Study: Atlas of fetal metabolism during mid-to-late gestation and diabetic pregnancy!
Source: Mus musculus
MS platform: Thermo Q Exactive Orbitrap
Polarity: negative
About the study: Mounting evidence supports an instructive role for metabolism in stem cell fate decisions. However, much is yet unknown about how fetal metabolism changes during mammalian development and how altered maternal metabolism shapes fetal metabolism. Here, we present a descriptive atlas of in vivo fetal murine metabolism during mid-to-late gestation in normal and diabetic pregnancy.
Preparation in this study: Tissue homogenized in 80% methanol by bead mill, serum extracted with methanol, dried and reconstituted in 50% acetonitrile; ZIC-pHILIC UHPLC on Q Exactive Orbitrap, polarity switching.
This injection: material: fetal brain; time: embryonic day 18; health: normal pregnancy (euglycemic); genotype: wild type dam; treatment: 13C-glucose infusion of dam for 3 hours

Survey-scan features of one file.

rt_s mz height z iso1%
512 189.0493 7.2e4 - -
512 166.0123 5.9e4 - -
512 853.0447 5.7e4 - -
512 147.0218 5.5e4 - -
512 503.9954 5.1e4 - -
512 616.1445 4.5e4 - -
512 769.0686 4.5e4 - -
512 182.9753 4.0e4 - -
512 400.0522 3.9e4 - -
512 305.5412 3.7e4 - -
512 147.0329 3.7e4 - -
512 117.0304 3.6e4 - -
512 94.9910 2.8e4 - -
512 178.0698 2.2e4 - -
512 261.1475 2.1e4 - -
512 191.0485 1.5e4 - -
515 273.0360 1.9e5 1 16
515 351.0446 1.7e5 - -
515 73.0276 1.3e5 - -
515 290.9653 1.1e5 - -
515 464.0438 1.0e5 - -
515 150.0378 8.6e4 - -
515 447.9871 7.7e4 1 24
515 212.5051 7.6e4 - -
515 430.0323 6.2e4 - -
515 589.0210 6.0e4 - -
515 202.0700 5.3e4 - -
515 339.0542 4.0e4 - -
515 730.0348 3.7e4 - -
515 312.0232 3.4e4 - -
515 172.9558 3.3e4 - -
515 131.0239 3.3e4 - -
515 135.0102 3.1e4 - -
515 74.0310 2.9e4 - -
515 106.5052 2.8e4 - -
515 185.1525 1.6e4 - -
515 100.0101 1.6e4 - -
518 115.0484 2.0e5 - -
518 567.0362 1.7e5 1 15
518 708.0548 1.7e5 - -
518 193.0258 1.6e5 - -
518 398.1271 1.3e5 - -
518 849.0731 1.2e5 - -
518 323.0750 9.2e4 - -
518 492.0625 6.9e4 - -
518 426.1217 3.9e4 - -
518 238.1063 3.2e4 - -
518 192.0115 3.1e4 - -
518 350.0467 3.1e4 - -
518 135.0430 2.6e4 - -
518 871.0506 2.6e4 - -
518 331.0343 2.6e4 - -
518 91.0292 1.9e4 - -
518 186.9632 1.3e4 - -
521 140.0257 1.9e5 - -
521 140.0214 9.6e4 - -
521 140.0183 7.5e4 - -
521 180.0022 7.3e4 - -
521 990.0903 6.3e4 - -
521 195.9671 4.5e4 - -
521 467.0868 4.3e4 - -
521 464.0929 3.3e4 - -
521 539.1446 3.2e4 - -
521 332.0364 2.4e4 - -
525 986.1194 1.9e5 - -
525 141.0067 1.8e5 - -
525 219.9758 1.7e5 - -
525 139.9991 1.3e5 - -
525 140.0165 1.2e5 - -
525 351.0968 1.2e5 - -
525 139.9648 1.1e5 - -
525 585.0474 1.1e5 - -
525 140.0310 1.0e5 - -
525 139.9878 9.6e4 - -
525 233.0758 8.6e4 - -
525 726.0651 8.2e4 - -
525 223.9918 8.2e4 - -
525 167.9951 8.0e4 - -
525 867.0816 7.5e4 - -
525 140.0331 7.4e4 - -
525 260.0867 6.1e4 - -
525 447.0918 5.9e4 - -
525 276.0813 5.3e4 - -
525 179.9895 4.9e4 - -
525 184.9503 3.8e4 - -
525 95.9594 3.4e4 - -
525 464.0019 3.0e4 - -
525 269.0888 3.0e4 - -
525 172.0229 2.9e4 - -
525 118.9965 2.9e4 - -
525 302.9976 2.9e4 - -
525 79.9645 2.5e4 - -
525 255.0545 2.3e4 - -
525 207.0426 1.9e4 - -
525 381.1999 1.4e4 - -
528 340.9947 1.5e5 - -
528 102.0257 1.5e5 - -
528 407.1038 1.3e5 - -
528 362.0763 1.3e5 - -
528 148.0222 1.0e5 - -
528 182.9540 1.0e5 - -
528 139.9968 7.7e4 - -
528 103.0291 6.2e4 - -
528 201.0495 4.7e4 - -
528 149.0254 4.5e4 - -
528 295.0788 3.8e4 - -
528 160.0227 3.5e4 - -
528 161.0067 3.1e4 - -
528 220.1447 2.3e4 - -
528 492.1143 2.1e4 - -
528 318.9753 1.8e4 - -
531 219.0599 1.6e5 - -
531 217.9868 1.2e5 - -
531 303.0921 9.1e4 - -
531 246.0710 8.4e4 - -
531 274.1387 5.9e4 - -
531 78.9648 3.2e4 - -
531 184.0592 3.0e4 - -
531 159.0642 2.4e4 - -
534 400.9863 1.3e5 - -
534 297.9529 1.3e5 - -
534 520.0222 1.0e5 - -
534 240.0161 8.6e4 - -
534 503.1578 7.3e4 - -
534 231.0252 4.5e4 - -
534 194.9948 4.1e4 - -
534 210.0057 3.5e4 - -
534 232.0198 2.9e4 - -
537 319.0339 1.8e5 - -
537 364.0621 1.7e5 - -
537 259.9685 1.6e5 - -
537 96.9776 1.6e5 - -
537 291.0099 1.5e5 - -
537 103.0017 1.3e5 - -
537 163.0227 1.2e5 - -
537 203.0650 1.0e5 - -
537 476.9803 8.4e4 - -
537 420.0181 7.5e4 - -
537 287.9925 7.4e4 - -
537 498.9629 7.1e4 - -
537 336.0671 6.4e4 - -
537 445.0142 6.0e4 - -
537 400.0383 5.9e4 - -
537 342.0542 5.5e4 - -
537 139.9664 4.9e4 - -
537 377.9187 4.2e4 - -
537 596.9389 4.1e4 - -
537 325.0743 4.0e4 - -
537 217.0443 3.2e4 - -
540 326.9861 2.0e5 - -
540 96.9578 2.0e5 - -
540 397.0760 1.9e5 - -
540 357.9444 1.9e5 - -
540 433.9389 1.8e5 - -
540 523.9941 1.4e5 - -
540 455.9210 1.2e5 - -
540 182.9367 1.1e5 - -
540 672.9328 9.6e4 - -
540 431.0325 9.4e4 - -
540 318.8579 7.4e4 - -
540 311.1663 6.1e4 - -
540 440.0304 5.4e4 - -
540 379.0656 5.4e4 - -
540 694.9156 5.3e4 - -
540 280.0110 5.2e4 - -
540 176.9243 5.1e4 - -
540 78.9548 4.8e4 - -
540 184.9330 3.4e4 - -
543 132.9933 2.0e5 - -
543 194.9516 1.9e5 - -
543 387.1142 1.7e5 - -
543 179.0604 1.7e5 - -
543 122.9048 1.5e5 - -
543 261.0358 1.3e5 - -
543 272.9218 1.2e5 - -
543 336.8683 1.2e5 - -
543 134.0319 1.1e5 - -
543 531.9148 9.9e4 - -
543 176.9592 9.8e4 - -
543 179.0644 9.5e4 - -
543 277.0822 9.3e4 - -
543 609.0599 9.1e4 - -
543 178.9905 8.4e4 - -
543 268.9813 7.9e4 - -
543 194.8720 7.8e4 - -
543 335.0987 7.5e4 - -
543 176.9402 7.4e4 - -
543 105.0173 7.2e4 - -
543 133.0004 7.0e4 - -
543 196.8925 6.4e4 - -
543 300.9760 6.2e4 - -
543 195.0183 6.1e4 - -
543 396.0794 5.8e4 - -
543 179.1193 5.8e4 - -
543 320.9782 5.6e4 - -
543 553.8965 5.4e4 - -
543 270.9838 4.8e4 - -
543 651.8723 4.6e4 - -
543 601.1332 4.0e4 - -
543 261.0053 4.0e4 - -
